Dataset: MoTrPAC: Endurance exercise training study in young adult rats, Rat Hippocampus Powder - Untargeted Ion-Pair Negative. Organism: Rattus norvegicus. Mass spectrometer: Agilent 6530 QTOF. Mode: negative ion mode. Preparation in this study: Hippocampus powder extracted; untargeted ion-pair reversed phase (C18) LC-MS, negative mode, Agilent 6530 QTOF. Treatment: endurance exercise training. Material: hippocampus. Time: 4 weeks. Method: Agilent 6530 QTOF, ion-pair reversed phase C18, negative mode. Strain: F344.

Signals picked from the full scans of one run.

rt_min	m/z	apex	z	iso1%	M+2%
13.45	595.030	2.1e3	-	-	-
13.45	865.053	1.9e3	-	-	-
13.45	788.046	1.7e3	-	-	-
13.45	728.037	1.4e3	-	-	-
13.45	762.032	1.3e3	-	-	-
13.45	750.031	1.3e3	-	-	-
13.45	595.999	1.2e3	-	-	-
13.45	658.043	1.2e3	-	-	-
13.45	858.049	1.2e3	-	-	-
13.45	541.018	1.2e3	-	-	-
13.47	719.041	2.8e3	-	-	-
13.47	741.043	2.8e3	-	-	-
13.47	747.043	2.7e3	-	-	-
13.47	316.921	2.7e3	-	-	-
13.47	703.039	2.5e3	-	-	-
13.47	843.058	2.5e3	-	-	-
13.47	731.045	2.3e3	-	-	-
13.47	875.053	2.3e3	-	-	-
13.47	903.057	1.8e3	-	-	-
13.47	842.044	1.6e3	-	-	-
13.47	909.054	1.6e3	-	-	-
13.47	511.014	1.5e3	-	-	-
13.47	674.039	1.5e3	-	-	-
13.47	621.031	1.4e3	-	-	-
13.47	820.045	1.3e3	-	-	-
13.47	603.028	1.3e3	-	-	-
13.47	620.023	1.3e3	-	-	-
13.47	921.058	1.2e3	-	-	-
13.47	513.995	1.2e3	-	-	-
13.47	652.042	1.2e3	-	-	-
13.47	965.069	1.1e3	-	-	-
13.47	908.048	1.1e3	-	-	-
13.49	803.048	2.9e3	-	-	-
13.49	793.048	2.8e3	-	-	-
13.49	765.045	2.7e3	1	57	-
13.49	759.037	2.6e3	-	-	-
13.49	683.035	2.6e3	-	-	-
13.49	855.051	2.5e3	-	-	-
13.49	695.034	2.4e3	-	-	-
13.49	843.046	2.3e3	-	-	-
